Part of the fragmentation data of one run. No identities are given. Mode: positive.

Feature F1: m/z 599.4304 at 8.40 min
[337.2033,10000]
[338.2059,1584]
[319.1941,1450]
[355.2138,1030]
[356.2303,590]
[325.2171,508]
[206.0694,466]
[133.1013,390]
[339.2108,357]
[195.1010,334]
[303.2251,312]
[195.0719,302]
[213.1087,302]

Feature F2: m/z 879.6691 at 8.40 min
[337.2027,10000]
[355.2142,1438]
[338.2080,1427]
[103.0821,1108]
[599.4342,1082]
[319.1964,835]
[320.1878,696]
[133.0884,573]
[191.1288,558]
[340.2118,431]
[521.3232,431]
[356.2250,416]
[377.2654,386]
[486.3345,367]
[600.4337,352]
[235.1602,337]
[341.2028,337]
[325.2051,315]

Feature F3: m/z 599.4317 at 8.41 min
[337.2040,10000]
[319.1958,2310]
[338.2065,2310]
[355.2125,2086]
[140.0692,775]
[197.1324,686]
[356.2132,659]
[239.1269,645]
[335.1763,625]
[145.1075,557]
[401.1702,530]
[325.2066,516]
[117.0904,510]
[123.0735,510]
[323.1649,510]
[321.1352,496]
[486.2655,489]
[167.1820,469]
[265.2546,469]
[319.2547,469]
[339.1906,462]
[189.1405,455]
[211.1330,448]
[383.1739,448]
[171.1190,428]
[79.0468,421]
[185.1305,421]
[357.2255,414]

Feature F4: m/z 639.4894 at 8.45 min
[325.2085,10000]
[326.2129,1863]
[337.2674,1180]
[323.1606,974]
[177.1220,909]
[133.0872,600]
[327.2116,555]
[134.9976,535]
[117.0943,490]
[504.3771,484]
[524.1616,484]
[326.1210,477]
[379.1614,477]
[542.2576,471]
[338.2123,464]
[187.1317,458]
[333.2018,458]
[149.1324,439]
[209.0832,439]
[237.1075,432]
[125.0653,425]
[241.1899,425]
[329.2201,419]
[251.1258,413]
[263.1248,413]
[191.1330,406]
[155.1143,400]
[449.3806,400]

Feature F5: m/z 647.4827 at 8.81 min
[337.2346,10000]
[333.2407,2494]
[338.2391,2466]
[647.4852,1897]
[339.2458,608]
[353.2319,476]
[205.1447,379]
[186.1332,365]
[177.1174,354]
[645.4719,334]

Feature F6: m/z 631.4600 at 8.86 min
[327.2269,10000]
[328.2270,1887]
[119.0894,469]
[629.4623,442]
[133.1050,437]
[347.2199,415]
[323.1598,405]
[351.1782,405]
[235.1314,383]
[223.1534,378]
[325.2097,378]
[383.1960,367]
[411.2895,367]
[179.1373,361]
[318.1987,361]
[381.2220,356]
[175.1488,334]
[351.2326,334]
[185.1344,329]
[193.1476,313]
[242.1194,313]
[271.1091,307]

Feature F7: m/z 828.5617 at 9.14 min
[191.1305,10000]
[133.0888,8267]
[177.1133,2769]
[205.1437,2544]
[147.1062,2495]
[213.1151,2047]
[235.1567,2028]
[321.2188,1627]
[103.0796,1511]
[186.1216,1482]
[217.1402,1423]
[315.1711,1384]
[145.1234,1287]
[257.1360,1218]
[217.1826,1189]
[271.1472,1072]
[161.1177,1033]
[175.1357,984]
[373.2192,965]
[489.2928,936]
[249.1687,926]
[503.3232,906]
[291.2220,877]
[465.3826,877]
[266.1833,828]
[131.1085,818]
[219.1665,818]
[201.1245,809]

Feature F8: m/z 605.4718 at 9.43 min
[605.4695,10000]
[307.2244,4990]
[321.2406,2158]
[309.1232,2072]
[240.9181,910]
[321.1013,858]
[309.0905,762]
[329.2407,659]
[314.1931,641]
[308.2238,624]
[142.9468,615]
[246.9011,580]
[352.9341,555]
[261.1360,546]
[133.0814,520]
[177.1584,511]
[435.2573,511]
[121.1009,494]

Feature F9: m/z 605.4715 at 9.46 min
[605.4728,10000]
[321.2385,3813]
[307.2198,2445]
[308.2311,1036]
[322.2481,912]
[602.4866,684]
[352.9377,567]
[309.1220,522]
[135.0086,508]
[203.0297,463]
[147.1035,456]
[173.0564,456]
[229.1531,456]
[324.8609,456]
[354.8472,411]
[493.3070,398]
[121.1046,391]
[316.2133,391]
[499.3033,391]
[103.0435,378]
[105.0764,372]
[133.0726,372]

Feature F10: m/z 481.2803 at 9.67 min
[481.2804,10000]
[307.1415,517]
[240.9142,447]
[322.8625,368]
[222.9091,363]
[320.2369,353]
[121.0645,318]
[200.9291,318]
[405.2594,313]
[175.0374,303]
[244.1054,293]
[256.0884,293]

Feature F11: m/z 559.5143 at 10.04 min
[559.5082,10000]
[240.9265,1093]
[330.8845,994]
[216.9232,933]
[135.0056,880]
[267.1227,797]
[218.9241,767]
[279.1357,683]
[501.4105,630]
[221.0824,562]
[162.0559,531]
[206.0471,516]
[312.8618,516]
[427.1901,508]
[226.9538,493]
[245.0788,486]
[175.9588,455]
[398.8703,448]
[492.3391,432]

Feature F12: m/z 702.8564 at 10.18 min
[226.9510,10000]
[158.9651,1832]
[362.9174,1125]
[135.0078,925]
[191.1393,881]
[447.3071,864]
[233.1800,837]
[177.1224,829]
[271.1532,707]
[390.2544,689]
[123.0844,672]
[491.3661,646]
[158.1010,637]
[175.0428,637]
[134.1003,611]
[481.0067,611]
[175.1338,593]
[136.0064,585]
[342.7346,585]
[203.0571,576]
[353.1816,576]
[430.9064,576]
[431.2921,576]
[546.8248,576]
[563.3842,576]
[146.0945,567]
[547.3535,567]
[229.1609,558]

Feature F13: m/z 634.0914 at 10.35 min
[226.9532,10000]
[362.9273,2632]
[158.9654,1642]
[226.9271,1401]
[430.9100,1144]
[123.0465,1066]
[176.0437,903]
[518.3436,791]
[463.2897,740]
[631.5422,696]
[280.1276,688]
[495.3328,627]
[137.0646,593]
[471.3935,593]
[181.0786,585]
[247.1478,576]
[303.0433,559]
[420.2091,559]
[444.7521,559]
[631.4842,542]
[270.9787,533]
[294.9330,525]
[413.3153,525]
[307.1598,516]
[403.2268,507]
[431.9256,507]
[158.9423,499]
[427.1991,499]

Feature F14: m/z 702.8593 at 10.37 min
[226.9511,10000]
[177.1131,1160]
[158.9689,1106]
[447.3004,952]
[308.9013,814]
[215.0291,791]
[429.2028,791]
[145.1244,737]
[294.9374,714]
[679.4646,707]
[175.0322,653]
[699.4680,637]
[137.0629,622]
[362.9256,622]
[290.1657,614]
[179.1191,599]
[687.5656,576]
[153.0509,561]
[253.1391,561]
[103.0472,553]
[135.0063,553]
[430.9160,530]
[361.2068,522]
[448.3027,522]
[285.0776,515]
[554.3648,515]
[227.9645,499]
[327.2093,499]

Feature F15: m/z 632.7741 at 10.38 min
[226.9531,10000]
[362.9236,2222]
[179.1144,1061]
[158.9729,934]
[195.1470,808]
[430.9106,791]
[177.0664,724]
[363.9254,665]
[137.0633,657]
[328.1270,648]
[296.9985,631]
[315.2041,615]
[201.1263,606]
[294.9373,589]
[115.0755,573]
[339.0366,564]
[175.1414,555]
[215.1355,555]
[269.0937,555]
[153.0536,539]
[165.0870,514]
[387.2514,514]
[363.2345,505]
[372.9425,505]
[543.5163,505]
[295.1964,497]
[328.2253,497]
[502.1789,497]

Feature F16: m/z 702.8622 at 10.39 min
[226.9545,10000]
[158.9666,2761]
[362.9313,1805]
[179.0859,994]
[331.2029,984]
[294.9372,920]
[339.1910,839]
[448.3010,829]
[298.0250,802]
[148.1106,674]
[117.0973,665]
[307.1577,656]
[379.2400,656]
[592.3605,656]
[263.1263,629]
[592.7110,629]
[171.1314,620]
[239.0737,620]
[591.0568,620]
[379.7346,611]
[430.9335,611]
[404.7971,602]
[193.1331,593]
[583.9037,593]
[90.9817,583]
[451.9869,556]
[198.1213,547]
[490.8152,547]

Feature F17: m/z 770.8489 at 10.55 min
[226.9511,10000]
[362.9241,3386]
[158.9697,1625]
[87.0504,1022]
[191.1299,966]
[205.1462,756]
[188.1160,724]
[226.9247,716]
[469.7979,708]
[435.2561,700]
[177.1132,668]
[227.9582,668]
[99.0903,660]
[679.4207,652]
[739.4681,652]
[582.2532,627]
[218.9164,603]
[360.1781,603]
[186.1248,595]
[387.2486,595]
[667.4282,595]
[558.3138,587]
[221.1397,579]
[239.1357,579]
[311.0078,579]
[309.0613,571]
[183.0929,555]
[197.0794,555]

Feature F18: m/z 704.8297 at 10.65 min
[226.9528,10000]
[430.9124,7363]
[362.9249,6387]
[294.9392,2861]
[679.4507,1422]
[177.1139,1263]
[200.9568,1207]
[158.9678,1094]
[219.1550,1048]
[175.1335,1010]
[117.0917,973]
[389.2495,908]
[500.9567,842]
[434.8705,786]
[200.0977,767]
[336.9209,757]
[431.9120,739]
[489.3089,739]
[415.3763,701]
[277.0702,636]
[187.1164,627]
[566.3237,627]
[274.1721,617]
[702.4295,617]
[89.0651,608]
[570.7628,589]
[218.9238,580]
[331.2300,580]

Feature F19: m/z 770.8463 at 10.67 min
[226.9520,10000]
[362.9304,4324]
[430.9181,3240]
[177.1145,1615]
[159.1415,1306]
[213.1117,1160]
[298.0210,1054]
[301.1765,880]
[147.1030,870]
[403.2317,822]
[81.0704,812]
[157.1002,803]
[178.1088,803]
[205.1411,793]
[394.9899,793]
[481.2618,793]
[175.0435,783]
[186.1263,735]
[281.1049,716]
[233.1821,706]
[294.9344,706]
[505.3152,706]
[311.1905,696]
[432.2585,696]
[309.1308,687]
[365.2011,667]
[365.0296,657]
[158.9713,648]

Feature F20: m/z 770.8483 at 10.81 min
[226.9525,10000]
[362.9276,3879]
[430.9123,1882]
[497.3608,1379]
[498.8957,1183]
[90.9791,1129]
[175.1352,1030]
[180.1086,950]
[200.1418,941]
[447.2769,878]
[227.9568,815]
[159.1402,789]
[680.4474,789]
[270.9738,762]
[177.1132,753]
[314.9955,708]
[137.0649,699]
[177.0090,681]
[337.1371,681]
[318.9919,672]
[463.2709,672]
[283.1118,654]
[397.1650,654]
[115.1131,645]
[332.9529,645]
[155.0378,627]
[205.1502,627]
[215.1509,618]

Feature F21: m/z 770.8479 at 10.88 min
[226.9530,10000]
[362.9199,5249]
[294.9384,2233]
[430.9080,1930]
[158.9702,1372]
[221.0714,1306]
[199.0955,1221]
[214.1160,1202]
[253.1017,1154]
[295.1467,1116]
[498.3543,965]
[327.0337,814]
[244.1824,804]
[298.0242,776]
[381.1840,719]
[137.1362,710]
[249.1744,710]
[138.0577,681]
[139.0627,681]
[431.2352,681]
[289.1906,672]
[266.1849,662]
[478.8372,662]
[179.1152,653]
[425.2413,653]
[453.3670,643]
[499.2466,643]
[250.1727,634]

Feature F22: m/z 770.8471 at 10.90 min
[226.9515,10000]
[430.9062,3613]
[362.9236,2294]
[498.8884,1422]
[158.9646,1172]
[255.1534,991]
[249.1796,888]
[303.1119,880]
[294.9301,862]
[497.3428,784]
[175.0351,776]
[364.9817,707]
[158.0180,698]
[270.9763,698]
[311.1774,698]
[147.1067,673]
[176.9784,673]
[213.1082,629]
[207.1074,612]
[147.1312,603]
[371.2294,603]
[237.1394,586]
[153.1316,569]
[163.0787,569]
[577.3680,560]
[260.1869,552]
[195.1129,543]
[355.2357,543]

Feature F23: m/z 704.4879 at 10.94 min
[226.9517,10000]
[430.9140,7495]
[362.9240,4026]
[158.9644,2343]
[294.9400,1958]
[702.7969,1299]
[498.9053,1061]
[298.9739,1006]
[702.4874,997]
[159.1404,961]
[321.1282,933]
[325.1958,924]
[447.2943,897]
[702.6085,897]
[637.4816,878]
[186.1376,860]
[702.4515,750]
[363.9209,714]
[137.0530,704]
[181.0715,704]
[431.9166,695]
[681.4576,686]
[702.3995,677]
[147.0914,659]
[248.0988,659]
[254.9731,659]
[621.4217,659]
[215.1508,649]

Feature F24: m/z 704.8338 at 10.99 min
[226.9520,10000]
[430.9152,8384]
[362.9275,6392]
[294.9401,1506]
[621.4168,1281]
[431.9148,1171]
[175.1357,1138]
[157.1380,1088]
[135.0047,988]
[435.2586,988]
[498.8986,895]
[447.2834,837]
[273.1914,803]
[124.0516,795]
[357.0621,770]
[185.1338,762]
[296.9940,762]
[177.1168,753]
[227.1278,652]
[164.0708,645]
[394.1724,645]
[429.2837,645]
[178.1091,636]
[139.0785,602]
[134.0262,577]
[566.8830,577]
[270.9785,569]
[255.1547,544]

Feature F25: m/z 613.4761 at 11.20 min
[613.4691,10000]
[270.9743,2194]
[226.9505,1702]
[283.2561,1666]
[134.9989,1287]
[158.9653,1235]
[205.0371,1080]
[193.0758,1028]
[237.0962,872]
[179.0784,717]
[193.0424,717]
[343.1630,699]
[265.0884,674]
[610.3922,674]
[239.1273,648]
[83.0884,639]
[132.9254,630]
[177.1144,622]
[145.0211,613]
[123.0315,605]
[430.9825,605]
[107.0976,561]
[176.0681,553]
[343.2286,527]
[165.0484,518]
[273.1269,518]
[221.0345,510]

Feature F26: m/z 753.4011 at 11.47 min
[709.3815,10000]
[711.3853,7729]
[710.3862,7261]
[712.3929,4197]
[226.9537,1741]
[123.0465,1548]
[158.9661,1180]
[437.2887,1132]
[200.9562,1016]
[177.1138,996]
[270.9757,870]
[377.0824,870]
[181.0552,861]
[90.9813,851]
[134.9989,832]
[221.1529,832]
[295.1513,822]
[712.3406,803]
[231.0649,754]
[339.1363,735]
[197.0849,716]
[187.1165,696]
[751.4502,696]
[199.0959,687]
[309.1335,677]
[213.1130,657]
[750.4035,648]
[183.1046,638]

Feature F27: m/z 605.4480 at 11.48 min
[605.4515,10000]
[200.9522,1433]
[197.0786,612]
[175.0294,547]
[343.2209,523]
[353.1993,517]
[435.2099,476]
[132.9894,440]
[120.1036,434]
[135.0109,434]
[517.3405,428]
[326.2054,416]
[325.2030,410]
[109.1038,398]
[409.2025,392]
[237.0813,386]
[337.0527,386]
[184.9794,381]
[602.5090,381]
[226.9527,374]
[472.2083,369]
[547.3868,369]
[165.0888,357]
[603.4495,357]
[297.1450,351]
[421.1916,345]

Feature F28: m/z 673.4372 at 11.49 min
[605.4533,10000]
[606.4557,3958]
[158.9651,1764]
[607.4594,1361]
[193.0829,1164]
[606.4158,859]
[113.0675,662]
[324.1284,654]
[291.1534,600]
[501.2995,582]
[226.9553,573]
[609.4110,564]
[181.0772,546]
[417.1461,546]
[537.3680,546]
[204.1225,537]
[583.2303,537]
[197.0788,519]
[294.9421,510]
[314.3044,510]
[467.2321,510]

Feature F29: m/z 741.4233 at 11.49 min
[605.4495,10000]
[606.4492,3291]
[605.4028,1140]
[226.9499,1125]
[267.1212,844]
[158.9634,801]
[336.9357,793]
[395.1643,793]
[123.0485,765]
[205.1197,765]
[135.0077,657]
[607.4553,657]
[162.0477,635]
[362.9209,635]
[197.1118,620]
[393.1940,592]
[145.1209,584]
[200.9557,584]
[165.1351,548]
[421.0749,548]
[498.2526,541]
[402.2210,512]
[356.3547,505]
[169.0898,483]
[284.9914,483]
[363.1748,483]
[347.2975,476]
[263.1925,469]

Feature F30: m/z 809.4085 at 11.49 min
[605.4499,10000]
[606.4415,2688]
[607.4406,1805]
[389.2497,1075]
[226.9516,920]
[158.9663,903]
[177.1158,875]
[197.0778,784]
[809.4093,720]
[477.2448,693]
[307.0085,684]
[200.9156,638]
[469.2634,620]
[674.5215,611]
[198.9628,602]
[609.8981,602]
[135.0100,583]
[675.3615,583]
[490.1897,574]
[103.0724,565]
[317.1345,565]
[479.1496,565]
[269.1686,556]
[697.9357,556]
[649.8964,547]
[120.9879,538]
[341.1436,538]
[357.2259,538]

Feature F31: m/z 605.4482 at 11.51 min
[605.4487,10000]
[200.9531,2433]
[603.5124,931]
[132.9884,763]
[158.9673,755]
[123.0433,618]
[149.0254,618]
[535.3377,618]
[336.9272,595]
[262.0877,549]
[331.1248,511]
[221.1383,465]
[297.1210,465]
[124.0485,458]
[167.0695,458]
[132.1084,450]
[175.0354,450]
[251.1224,435]

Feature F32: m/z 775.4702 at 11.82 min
[639.4959,10000]
[226.9515,3860]
[640.4948,3787]
[237.1064,1135]
[158.9630,863]
[209.0763,817]
[161.0139,808]
[189.1521,808]
[383.1591,709]
[398.9009,699]
[191.1246,690]
[303.2371,690]
[435.0146,681]
[298.9722,663]
[265.0755,636]
[123.0493,627]
[175.0406,627]
[377.1961,627]
[213.1048,609]
[354.0462,609]
[173.1598,599]
[641.4792,599]
[523.3091,581]
[699.6287,572]
[189.0108,554]
[503.2496,554]
[532.2385,554]
[217.9262,545]

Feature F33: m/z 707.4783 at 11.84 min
[639.4913,10000]
[640.4936,3430]
[226.9563,1417]
[641.4982,758]
[359.2624,731]
[360.2567,570]
[338.2390,504]
[307.1522,482]
[353.1474,443]
[178.0655,432]
[206.1214,382]
[173.0208,376]
[663.4319,365]
[221.0712,354]
[366.1618,354]
[101.1028,349]
[205.0978,349]
[296.9849,349]
[347.2009,349]
[130.9767,343]
[235.1629,343]
[273.1484,343]
[281.1430,343]
[134.0218,338]
[205.1470,338]
[299.0299,327]
[639.4105,327]
[323.0081,321]

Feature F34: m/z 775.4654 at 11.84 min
[639.5001,10000]
[640.4921,5161]
[641.5049,2966]
[226.9535,2064]
[397.1803,1093]
[270.9744,867]
[135.0064,703]
[177.1156,651]
[298.9676,642]
[491.3167,642]
[133.0870,633]
[381.1824,624]
[204.1658,607]
[305.1721,598]
[175.0312,590]
[181.0779,590]
[309.1742,590]
[395.2359,573]
[211.0987,564]
[311.8810,546]
[501.1444,546]
[359.2650,538]
[772.5259,538]
[465.2068,520]
[189.1478,512]
[428.9973,512]
[742.7653,512]

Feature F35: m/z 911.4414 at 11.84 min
[226.9516,10000]
[294.9371,1387]
[158.9650,1254]
[177.1134,535]
[639.4861,503]
[566.8917,431]
[227.9568,382]
[191.1284,379]
[295.1211,303]

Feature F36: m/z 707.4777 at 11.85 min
[639.4895,10000]
[640.4945,5034]
[641.5008,1367]
[337.2758,1298]
[226.9475,1255]
[551.3255,1039]
[298.9711,928]
[195.1032,886]
[457.2347,823]
[369.0091,767]
[227.9557,732]
[663.4431,704]
[298.0327,670]
[705.5504,662]
[163.1401,656]
[337.1655,593]
[279.1119,586]
[351.1887,586]
[639.3763,586]
[230.9818,572]
[297.0052,565]
[178.1299,558]
[337.1129,509]
[177.0126,502]
[249.1448,502]
[338.2619,502]
[395.0026,502]
[498.8174,481]

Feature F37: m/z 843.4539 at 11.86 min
[226.9530,10000]
[158.9658,7397]
[227.9583,1771]
[90.9834,1627]
[228.9678,841]
[640.4999,673]
[197.1271,625]
[443.2809,617]
[549.3758,593]
[563.3922,593]
[483.2469,561]
[573.2804,561]
[294.9415,529]
[303.1240,529]
[412.2516,529]
[639.5103,529]
[161.1091,521]
[416.2899,521]
[237.0795,513]
[137.0586,505]
[841.6629,505]
[430.9202,497]
[431.9176,497]
[177.1026,489]
[299.1392,489]
[431.9799,489]
[304.2368,481]
[445.3202,481]

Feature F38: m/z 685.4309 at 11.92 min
[685.4297,10000]
[135.0053,540]
[295.1492,258]
[123.0412,229]
[280.0226,226]
[325.2191,226]
[683.6396,217]
[226.9550,211]
[411.2661,205]
[471.2271,205]
[267.1224,202]
[381.1493,199]
[205.1171,196]
[428.9203,196]
[173.0157,190]
[344.1364,190]
[391.3397,187]
[583.7833,187]
[389.2267,184]
[619.4423,184]
[368.9574,181]
[169.0472,178]
[216.0973,175]
[207.0647,172]
[223.0826,172]
[228.9533,172]
[284.0456,172]
[433.2907,172]

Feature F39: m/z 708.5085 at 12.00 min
[551.3241,10000]
[607.3882,8569]
[495.2605,6123]
[663.4472,5410]
[552.3293,3877]
[664.4537,3188]
[665.4459,2208]
[608.3883,2178]
[609.3890,1497]
[226.9513,1324]
[639.4918,1123]
[270.9757,1055]
[439.2043,1025]
[496.2715,1018]
[640.5017,823]
[228.9607,801]
[181.0742,756]
[551.2563,704]
[237.1027,666]
[298.9726,644]
[265.1138,629]
[708.5080,614]
[553.3468,584]
[369.0493,546]
[101.0886,539]
[367.2065,531]
[409.2530,501]
[124.0699,486]

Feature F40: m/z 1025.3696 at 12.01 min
[226.9493,10000]
[362.9193,1782]
[367.1709,1687]
[365.1895,1631]
[363.1720,1344]
[158.9659,1213]
[365.1419,1158]
[294.9382,846]
[367.2044,781]
[237.1083,614]
[366.2019,574]
[361.1241,549]
[368.2082,493]
[361.2307,438]
[200.9289,398]
[364.2203,393]
[366.1483,393]
[177.1165,388]
[228.9538,388]
[309.1446,388]
[437.9576,363]
[425.2008,347]
[362.1640,337]
[686.3954,332]
[129.0943,327]
[359.1898,317]
[249.0714,307]

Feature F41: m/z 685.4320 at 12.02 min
[685.4300,10000]

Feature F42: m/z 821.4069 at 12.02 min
[685.4320,10000]
[686.4277,6699]
[687.4443,1543]
[226.9494,998]
[158.1212,758]
[133.0862,648]
[295.1162,557]
[215.1459,551]
[315.0073,544]
[320.2551,544]
[421.2265,538]
[703.4443,525]
[165.0552,518]
[230.1497,499]
[799.5193,454]
[355.0281,447]
[461.3118,447]
[181.0850,434]
[190.9889,434]
[438.3080,428]
[445.0997,421]
[249.1445,408]
[413.0345,408]
[237.1087,395]
[435.0202,395]
[620.9110,395]
[761.3868,395]
[156.1428,389]

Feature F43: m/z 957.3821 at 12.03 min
[226.9511,10000]
[295.1494,4775]
[293.1305,2717]
[294.9402,1831]
[293.1645,1624]
[685.4290,1593]
[296.1548,1062]
[158.9652,905]
[237.1053,855]
[686.4332,739]
[295.1154,714]
[362.9199,668]
[291.1512,602]
[297.1220,566]
[227.9534,516]
[297.0677,496]
[294.1315,440]
[498.8769,425]
[423.1964,399]
[299.1033,395]
[177.1184,385]
[195.1013,385]
[912.6312,359]
[329.0143,344]
[310.1016,339]
[331.1937,339]
[424.3414,334]
[444.9621,334]

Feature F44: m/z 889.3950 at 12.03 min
[226.9494,10000]
[158.9635,4175]
[685.4364,1024]
[253.0938,799]
[227.1248,741]
[270.9814,632]
[312.0197,566]
[686.4348,559]
[145.0861,552]
[159.9457,523]
[227.9571,516]
[217.1577,457]
[253.1252,450]
[806.0773,450]
[131.1066,428]
[213.1134,428]
[311.0068,428]
[343.1663,428]
[270.0398,421]
[89.0591,414]
[691.2200,414]

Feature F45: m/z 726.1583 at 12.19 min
[685.4307,10000]
[686.4365,5200]
[687.4365,1180]
[314.9969,368]

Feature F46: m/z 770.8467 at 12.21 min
[226.9509,10000]
[362.9273,3354]
[227.9525,1697]
[237.1033,1392]
[176.0595,1230]
[158.9623,1201]
[179.0702,1049]
[294.9332,1049]
[430.9099,953]
[241.1383,848]
[331.1019,791]
[329.1753,734]
[432.9668,724]
[303.1767,687]
[361.2715,667]
[135.0083,658]
[481.2747,658]
[324.8956,648]
[335.1788,638]
[202.9893,629]
[228.9521,629]
[321.0984,629]
[296.9871,620]
[300.9995,620]
[235.1189,591]
[291.0613,591]
[123.0446,581]
[227.1342,581]

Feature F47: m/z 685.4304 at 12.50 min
[685.4283,10000]
[158.9706,825]
[123.0420,819]
[403.2845,464]
[314.1842,448]
[183.0671,443]
[226.9577,443]
[411.1870,415]
[207.0242,404]
[353.2000,404]
[181.0875,393]
[482.9729,388]
[273.1538,382]
[277.1369,382]
[343.0335,382]
[683.5247,382]
[120.0546,366]
[270.0249,366]
[186.1238,360]
[197.1112,355]
[249.0213,355]
[195.0576,349]
[335.1474,349]
[119.0117,339]
[226.0124,339]
[132.9953,333]
[222.1304,333]
[373.1461,333]

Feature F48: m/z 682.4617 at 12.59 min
[663.4528,10000]
[226.9455,6328]
[135.0067,5508]
[249.1130,5151]
[175.0316,4846]
[157.1042,4795]
[209.0823,4795]
[237.0993,4695]
[239.0805,4592]
[362.0106,4133]
[324.1366,4082]
[261.1894,4031]
[406.9528,3979]
[269.1719,3928]
[562.3198,3674]
[139.0753,3623]
[502.1187,3623]
[664.4812,3469]
[202.9938,3418]
[368.2135,3418]
[136.0076,3315]
[158.9671,3315]
[390.2388,3315]
[309.1507,3264]
[409.2095,3215]
[503.2097,3113]
[279.1318,3010]
[179.0602,2959]

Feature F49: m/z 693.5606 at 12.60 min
[693.5574,10000]
[226.9540,1575]
[353.2628,1455]
[132.9895,1031]
[389.2523,912]
[287.0818,801]
[363.2870,746]
[123.0429,737]
[501.1946,709]
[354.9967,700]
[349.1442,672]
[200.9768,663]
[321.1531,617]
[446.3102,617]
[223.0937,598]
[337.1629,598]
[354.2728,598]
[400.8788,598]
[89.0640,589]
[120.1032,589]
[491.1609,589]
[475.1946,580]
[627.5796,580]
[175.0317,571]
[279.1633,571]
[433.4781,571]
[254.0381,562]
[209.0795,552]

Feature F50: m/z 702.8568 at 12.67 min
[226.9512,10000]
[158.9666,1472]
[362.9235,1056]
[137.0636,663]
[90.9824,657]
[227.9537,575]
[447.3017,475]
[445.1818,469]
[240.9738,434]
[283.1586,417]
[267.1623,410]
[134.0037,405]
[189.0919,405]
[469.3352,399]
[699.6014,399]
[135.0032,393]
[181.0907,393]
[243.1359,387]
[344.2284,381]
[240.0869,370]
[401.2366,364]
[566.2136,364]
[253.1398,358]
[311.1413,358]
[518.1868,358]
[203.1721,352]
[230.0500,352]
[165.0461,346]

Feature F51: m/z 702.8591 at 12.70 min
[226.9511,10000]
[158.9664,2224]
[362.9127,1438]
[228.9544,858]
[193.0808,786]
[200.9530,715]
[212.1121,707]
[227.9559,651]
[291.1285,651]
[298.0321,643]
[445.4070,627]
[162.0493,596]
[124.0866,572]
[325.1523,556]
[205.1329,540]
[392.2862,540]
[195.1367,524]
[394.0686,524]
[343.2113,477]
[163.0426,461]
[230.9910,461]
[321.1404,453]

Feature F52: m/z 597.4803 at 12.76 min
[597.4807,10000]
[158.9637,1315]
[123.0449,1150]
[311.3044,927]
[181.0884,836]
[277.1368,811]
[177.0964,803]
[226.9580,786]
[237.1092,753]
[176.0720,645]
[251.1198,645]
[389.2009,637]
[233.0097,620]
[296.0911,579]
[259.1175,546]
[135.0004,538]
[265.0997,538]
[296.1524,538]
[249.1071,529]
[311.1487,529]
[261.1729,513]
[331.2147,513]
[259.0256,504]
[394.8961,488]
[341.1890,480]
[148.0291,471]
[217.1205,471]
[236.0678,471]

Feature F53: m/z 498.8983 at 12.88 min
[226.9516,10000]
[158.9666,8408]
[90.9817,1754]
[237.1084,827]
[226.9158,715]
[162.0549,628]
[227.9624,566]
[193.0807,554]
[269.1366,541]
[173.0248,529]
[182.9643,504]
[295.1532,497]
[248.0836,460]
[164.0771,423]
[196.0688,423]
[325.1604,423]
[118.9748,410]
[229.0096,410]
[289.1277,392]
[182.0900,385]
[364.2393,385]
[238.1226,379]
[191.1009,373]
[205.1313,367]
[303.2370,367]
[198.0769,361]
[251.1619,361]
[197.0867,355]

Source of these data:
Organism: Mus musculus
Instrument: maXis 4G
Material: feces
Time: time point 2
Extract: methanol-water (7:3)
Treatment: glycocholic acid gavage
Project: Bile acids gavage experiment
